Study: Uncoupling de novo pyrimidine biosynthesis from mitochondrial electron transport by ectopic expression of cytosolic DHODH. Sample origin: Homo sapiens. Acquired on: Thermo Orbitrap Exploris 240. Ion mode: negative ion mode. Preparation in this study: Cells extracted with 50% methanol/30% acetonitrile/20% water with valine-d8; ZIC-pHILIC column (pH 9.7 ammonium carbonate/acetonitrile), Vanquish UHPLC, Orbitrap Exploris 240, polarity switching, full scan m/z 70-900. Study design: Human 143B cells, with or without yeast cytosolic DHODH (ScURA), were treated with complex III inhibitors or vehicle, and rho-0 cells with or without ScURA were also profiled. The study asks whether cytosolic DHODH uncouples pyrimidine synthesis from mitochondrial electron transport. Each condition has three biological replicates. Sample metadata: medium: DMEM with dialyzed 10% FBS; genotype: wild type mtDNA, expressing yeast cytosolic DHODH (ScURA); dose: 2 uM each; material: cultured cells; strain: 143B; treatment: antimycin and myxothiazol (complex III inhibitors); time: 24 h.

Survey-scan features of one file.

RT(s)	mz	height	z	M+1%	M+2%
886	611.758	4.3e5	-	-	-
886	89.024	3.8e5	-	-	-
886	394.859	2.9e5	-	-	-
887	619.745	4.2e5	-	-	-
887	591.762	3.5e5	-	-	-
887	474.806	3.5e5	-	-	-
887	446.823	3.4e5	-	-	-
887	652.731	3.1e5	-	-	-
887	599.749	2.7e5	-	-	-
887	410.833	2.3e5	-	-	-
887	340.858	2.2e5	-	-	-
887	638.737	1.6e5	-	-	-
887	358.869	1.0e5	-	-	-
888	554.754	1.6e6	-	-	-
888	488.782	1.5e6	-	-	-
888	344.861	5.4e5	-	-	-
888	540.778	4.3e5	-	-	-
888	532.772	4.2e5	-	-	-
888	668.705	3.9e5	-	-	-
888	782.657	3.3e5	-	-	-
888	556.752	3.3e5	-	-	-
888	396.825	3.2e5	-	-	-
888	725.709	2.6e5	-	-	-
888	158.950	2.1e5	-	-	-
888	596.745	2.0e5	-	-	-
888	94.990	1.7e5	-	-	-
888	253.217	1.7e5	-	-	-
888	388.851	1.2e5	-	-	-
889	198.905	1.2e6	-	-	-
889	450.787	7.3e5	-	-	-
889	594.746	7.2e5	-	-	-
889	274.887	5.6e5	-	-	-
889	222.924	5.4e5	-	-	-
889	440.802	5.0e5	-	-	-
889	379.833	4.7e5	-	-	-
889	304.870	4.2e5	-	-	-
889	798.630	3.0e5	-	-	-
889	490.780	3.0e5	-	-	-
889	888.621	2.6e5	-	-	-
889	493.785	2.6e5	-	-	-
889	300.872	2.5e5	-	-	-
889	426.807	2.4e5	-	-	-
889	713.701	2.4e5	-	-	-
889	116.961	1.7e5	-	-	-
889	572.726	1.5e5	-	-	-
890	570.728	7.6e5	-	-	-
890	180.932	7.0e5	-	-	-
890	384.815	6.4e5	-	-	-
890	320.844	4.6e5	-	-	-
890	226.865	3.6e5	-	-	-
890	607.736	3.1e5	-	-	-
890	404.825	2.6e5	-	-	-
890	161.958	2.4e5	-	-	-
890	506.754	2.2e5	-	-	-
890	654.710	2.0e5	-	-	-
890	462.797	1.9e5	-	-	-
890	237.134	1.8e5	-	-	-
890	588.700	1.7e5	-	-	-
890	119.002	1.5e5	-	-	-
890	716.685	1.5e5	-	-	-
891	398.791	8.7e5	-	-	-
891	504.756	8.1e5	-	-	-
891	676.692	4.9e5	-	-	-
891	466.761	4.9e5	-	-	-
891	548.746	3.9e5	-	-	-
891	184.929	3.7e5	-	-	-
891	692.666	3.5e5	-	-	-
891	216.916	3.0e5	-	-	-
891	238.898	2.2e5	-	-	-
891	501.771	2.2e5	-	-	-
891	374.843	1.9e5	-	-	-
891	183.935	1.9e5	-	-	-
891	282.888	1.5e5	-	-	-
891	185.118	1.3e5	-	-	-
892	464.763	1.3e6	-	-	-
892	278.852	5.9e5	-	-	-
892	234.895	4.4e5	-	-	-
892	162.948	3.8e5	-	-	-
892	292.828	3.5e5	-	-	-
892	610.720	3.3e5	-	-	-
892	564.720	2.6e5	-	-	-
892	520.730	2.4e5	-	-	-
892	456.776	2.1e5	-	-	-
892	196.906	2.0e5	-	-	-
892	260.875	1.5e5	-	-	-
892	566.718	1.3e5	-	-	-
892	322.841	1.2e5	-	-	-
892	198.905	1.4e6	-	-	-
892	154.915	1.1e6	-	-	-
892	194.908	1.0e6	-	-	-
892	212.913	1.0e6	-	-	-
892	358.799	9.5e5	-	-	-
892	586.702	3.9e5	-	-	-
892	400.789	3.6e5	-	-	-
892	414.765	2.9e5	-	-	-
892	202.940	2.5e5	-	-	-
892	442.781	2.3e5	-	-	-
892	172.926	2.0e5	-	-	-
892	420.799	1.7e5	-	-	-
892	602.676	1.7e5	-	-	-
892	550.744	1.4e5	-	-	-
893	86.975	6.7e5	-	-	-
893	238.859	4.5e5	-	-	-
893	97.984	3.8e5	-	-	-
893	480.737	3.8e5	-	-	-
893	360.797	3.5e5	-	-	-
893	141.974	2.7e5	-	-	-
893	74.968	2.6e5	-	-	-
893	336.818	1.8e5	-	-	-
893	222.891	1.8e5	-	-	-
893	718.683	1.7e5	-	-	-
893	482.736	1.5e5	-	-	-
893	639.684	1.4e5	-	-	-
895	156.946	5.1e5	-	-	-
895	252.905	3.9e5	-	-	-
895	623.710	2.5e5	-	-	-
895	200.903	2.0e5	-	-	-
895	449.791	1.8e5	-	-	-
895	74.025	1.8e5	-	-	-
895	87.045	1.5e5	-	-	-
896	290.861	2.4e5	-	-	-
896	250.869	1.6e5	-	-	-
896	102.064	1.4e5	-	-	-
896	115.076	1.0e5	-	-	-
897	356.832	1.9e5	-	-	-
897	509.758	1.8e5	-	-	-
897	255.237	1.6e5	-	-	-
897	626.694	1.6e5	-	-	-
897	241.217	1.4e5	-	-	-
897	235.121	1.3e5	-	-	-
897	678.691	1.1e5	-	-	-
898	82.030	1.3e5	-	-	-
898	96.009	1.2e5	-	-	-
899	466.783	1.1e5	-	-	-
899	145.984	1.0e5	-	-	-
899	214.911	9.7e4	-	-	-
900	166.994	1.0e5	-	-	-
900	661.717	1.0e5	-	-	-
901	652.731	2.0e5	-	-	-
901	599.749	1.8e5	-	-	-
901	584.735	1.6e5	-	-	-
901	458.797	1.4e5	-	-	-
901	635.718	1.3e5	-	-	-
902	371.846	2.9e5	-	-	-
902	478.793	1.8e5	-	-	-
903	485.798	2.1e5	-	-	-
904	424.828	4.7e5	-	-	-
904	644.744	4.1e5	-	-	-
904	257.240	1.7e5	-	-	-
904	293.176	9.3e4	-	-	-
905	538.780	4.8e5	-	-	-
905	619.745	2.3e5	-	-	-
905	477.810	2.2e5	-	-	-
905	766.682	1.8e5	-	-	-
905	607.736	1.7e5	-	-	-
905	511.779	1.6e5	-	-	-
905	731.695	1.3e5	-	-	-
906	383.855	2.6e5	-	-	-
906	470.806	1.8e5	-	-	-
906	664.740	1.7e5	-	-	-
906	872.646	1.5e5	-	-	-
906	102.064	1.1e5	-	-	-
907	184.968	1.4e6	-	-	-
907	591.762	2.1e5	-	-	-
907	417.824	1.5e5	-	-	-
907	60.999	5.4e5	-	-	-
907	363.859	4.8e5	-	-	-
907	522.806	4.1e5	-	-	-
907	442.823	4.0e5	-	-	-
907	636.757	2.2e5	-	-	-
907	469.823	2.0e5	-	-	-
907	85.030	1.6e5	-	-	-
908	156.946	7.4e5	-	-	-
908	456.834	6.0e5	-	-	-
908	60.986	5.4e5	-	-	-
908	503.792	2.2e5	-	-	-
908	788.699	1.7e5	-	-	-
908	656.753	1.6e5	-	-	-
909	416.841	1.5e6	-	-	-
909	355.872	5.6e5	-	-	-
909	617.744	1.5e5	-	-	-
909	202.953	1.3e5	-	-	-
910	648.766	2.5e5	-	-	-
910	787.717	1.9e5	-	-	-
910	856.672	1.8e5	-	-	-
910	389.841	1.3e5	-	-	-
910	595.784	1.2e5	-	-	-
911	347.885	7.3e5	-	-	-
911	408.854	6.7e5	-	-	-
911	628.770	5.0e5	-	-	-
911	98.967	1.9e5	-	-	-
911	575.788	1.3e5	-	-	-
912	60.990	4.3e5	-	-	-
912	699.747	2.3e5	-	-	-
912	568.784	2.1e5	-	-	-
912	567.801	2.0e5	-	-	-
912	61.006	1.9e5	-	-	-
912	662.739	1.7e5	-	-	-
912	60.968	1.3e5	-	-	-
913	612.796	5.5e5	-	-	-
913	312.914	5.2e5	-	-	-
913	381.854	3.6e5	-	-	-
913	78.959	3.3e5	-	-	-
913	613.779	2.5e5	-	-	-
913	560.797	2.5e5	-	-	-
913	689.740	1.9e5	-	-	-
913	165.041	1.4e5	-	-	-
914	646.765	3.2e5	-	-	-
914	681.752	3.1e5	-	-	-
914	752.728	2.1e5	-	-	-
914	342.882	1.7e5	-	-	-
914	813.699	1.7e5	-	-	-
914	409.854	1.6e5	-	-	-
915	268.924	8.6e5	-	-	-
915	375.868	5.2e5	-	-	-
915	506.832	5.0e5	-	-	-
915	654.752	3.7e5	-	-	-
915	587.797	2.1e5	-	-	-
915	525.809	1.7e5	-	-	-
915	281.248	1.7e5	-	-	-
915	401.369	1.4e5	-	-	-
916	294.904	1.0e6	-	-	-
916	454.832	7.0e5	-	-	-
916	620.783	3.5e5	-	-	-
916	840.698	3.4e5	-	-	-
916	460.818	3.3e5	-	-	-
916	719.743	3.2e5	-	-	-
916	734.734	3.2e5	-	-	-
916	593.783	2.7e5	-	-	-
916	585.795	2.3e5	-	-	-
916	701.748	2.0e5	-	-	-
916	760.715	1.8e5	-	-	-
916	157.087	1.4e5	-	-	-
916	746.744	1.4e5	-	-	-
916	90.971	1.4e5	-	-	-
916	621.285	1.1e5	-	-	-
917	562.798	4.1e5	-	-	-
917	479.831	3.7e5	-	-	-
917	226.864	3.2e5	-	-	-
917	638.778	2.3e5	-	-	-
917	780.713	1.5e5	-	-	-
918	546.824	3.0e5	-	-	-
918	472.827	2.4e5	-	-	-
918	824.725	2.2e5	-	-	-
918	605.792	2.1e5	-	-	-
918	718.760	1.7e5	-	-	-
919	440.860	7.9e5	-	-	-
919	367.881	6.9e5	-	-	-
919	393.863	6.4e5	-	-	-
919	536.813	3.1e5	-	-	-
919	499.827	2.7e5	-	-	-
919	674.748	2.5e5	-	-	-
919	642.777	2.4e5	-	-	-
919	566.782	2.3e5	-	-	-
919	399.848	2.2e5	-	-	-
919	707.734	2.1e5	-	-	-
919	507.814	2.0e5	-	-	-
919	640.779	1.6e5	-	-	-
919	691.759	1.3e5	-	-	-
920	446.845	4.2e5	-	-	-
920	287.899	2.1e5	-	-	-
920	658.774	1.5e5	-	-	-
921	373.867	5.9e5	-	-	-
921	487.818	5.7e5	-	-	-
921	513.800	2.9e5	-	-	-
921	320.885	2.4e5	-	-	-
921	664.759	1.8e5	-	-	-
921	682.736	1.7e5	-	-	-
921	197.097	1.2e5	-	-	-
922	73.030	4.8e5	-	-	-
922	621.766	2.4e5	-	-	-
922	505.813	1.9e5	-	-	-
922	404.869	1.4e5	-	-	-
923	324.885	3.1e5	-	-	-
923	257.240	1.9e5	-	-	-
923	241.217	1.4e5	-	-	-
923	631.774	1.4e5	-	-	-
923	401.850	6.2e5	-	-	-
923	60.999	5.8e5	-	-	-
923	495.805	3.7e5	-	-	-
923	340.881	3.3e5	-	-	-
923	558.795	2.9e5	-	-	-
923	452.831	2.5e5	-	-	-
923	552.809	2.1e5	-	-	-
923	255.237	1.5e5	-	-	-
923	719.743	1.4e5	-	-	-
923	200.942	1.1e5	-	-	-
924	426.849	4.3e5	-	-	-
924	430.849	3.6e5	-	-	-
924	568.783	1.8e5	-	-	-
925	434.836	5.2e5	-	-	-
925	237.134	2.0e5	-	-	-
925	61.005	2.0e5	-	-	-
926	529.809	1.4e5	-	-	-
926	611.777	1.1e5	-	-	-
927	409.837	4.7e5	-	-	-
927	470.841	4.0e5	-	-	-
927	608.773	1.9e5	-	-	-
927	672.746	1.2e5	-	-	-
927	715.721	1.2e5	-	-	-
928	87.045	1.7e5	-	-	-
928	389.841	1.2e5	-	-	-
929	552.787	3.2e5	-	-	-
929	574.769	2.9e5	-	-	-
929	486.815	2.8e5	-	-	-
929	601.769	2.6e5	-	-	-
929	680.733	2.2e5	-	-	-
929	470.806	1.5e5	-	-	-
930	298.906	2.8e5	-	-	-
930	226.865	2.8e5	-	-	-
930	538.780	2.0e5	-	-	-
930	503.792	1.4e5	-	-	-
931	468.805	2.2e5	-	-	-
931	521.787	2.2e5	-	-	-
932	194.906	2.3e5	-	-	-
932	419.845	2.2e5	-	-	-
932	346.866	2.1e5	-	-	-
932	528.789	1.7e5	-	-	-
933	342.895	3.1e5	-	-	-
933	462.819	3.1e5	-	-	-
934	396.844	2.7e5	-	-	-
934	61.999	2.4e5	-	-	-
934	450.810	2.0e5	-	-	-
934	627.750	1.5e5	-	-	-
934	115.076	1.4e5	-	-	-
935	533.796	2.2e5	-	-	-
935	175.960	1.4e5	-	-	-
935	293.176	1.1e5	-	-	-
936	415.822	2.9e5	-	-	-
936	486.799	2.7e5	-	-	-
936	658.752	2.5e5	-	-	-
936	566.794	1.8e5	-	-	-
936	235.121	1.2e5	-	-	-
937	407.835	3.3e5	-	-	-
937	354.853	2.3e5	-	-	-
937	488.801	1.9e5	-	-	-
937	220.887	1.5e5	-	-	-
937	143.108	1.4e5	-	-	-
937	688.733	1.4e5	-	-	-
937	185.118	1.3e5	-	-	-
938	224.166	2.3e5	-	-	-
939	500.823	1.3e5	-	-	-
939	71.014	9.5e4	-	-	-
940	258.913	8.8e5	-	-	-
940	475.808	1.5e5	-	-	-
940	93.001	1.2e5	-	-	-
940	680.733	1.2e5	-	-	-
941	380.851	4.0e5	-	-	-
941	502.789	1.8e5	-	-	-
941	335.876	1.6e5	-	-	-
942	582.768	1.5e5	-	-	-
943	446.822	4.6e5	-	-	-
943	102.056	1.5e5	-	-	-
945	364.877	4.5e5	-	-	-
945	216.925	1.9e5	-	-	-
945	297.243	1.7e5	-	-	-
945	314.879	1.7e5	-	-	-
946	156.946	1.1e6	-	-	-
946	340.858	3.1e5	-	-	-
946	234.895	3.0e5	-	-	-
946	462.796	1.8e5	-	-	-
946	90.971	1.7e5	-	-	-
946	117.019	1.6e5	-	-	-
947	61.000	5.5e5	-	-	-
947	274.887	4.1e5	-	-	-
947	89.043	1.5e5	-	-	-
947	658.776	1.3e5	-	-	-
948	116.929	5.9e5	-	-	-
948	494.814	2.0e5	-	-	-
948	96.009	1.8e5	-	-	-
948	260.880	1.7e5	-	-	-
948	544.812	1.4e5	-	-	-
950	237.134	2.3e5	-	-	-
952	432.840	3.5e5	-	-	-
952	454.822	3.0e5	-	-	-
952	87.009	2.6e5	-	-	-
952	478.840	2.3e5	-	-	-
952	184.961	1.8e5	-	-	-
953	165.041	1.4e5	-	-	-
954	636.794	2.3e5	-	-	-
954	185.118	1.8e5	-	-	-
954	476.803	1.0e5	-	-	-
954	143.071	7.4e4	-	-	-
955	61.000	4.7e5	-	-	-
956	85.030	1.8e5	-	-	-
956	206.950	1.6e5	-	-	-
956	438.848	4.6e5	-	-	-
956	74.025	2.5e5	-	-	-
956	658.775	1.5e5	-	-	-
957	652.768	1.9e5	-	-	-
957	241.217	1.4e5	-	-	-
958	156.946	1.1e6	-	-	-
958	116.929	8.9e5	-	-	-
958	416.866	8.2e5	-	-	-
958	194.906	2.1e5	-	-	-
958	630.786	1.9e5	-	-	-
959	257.240	2.3e5	-	-	-
959	297.244	2.1e5	-	-	-
959	84.009	1.5e5	-	-	-
960	60.986	5.2e5	-	-	-
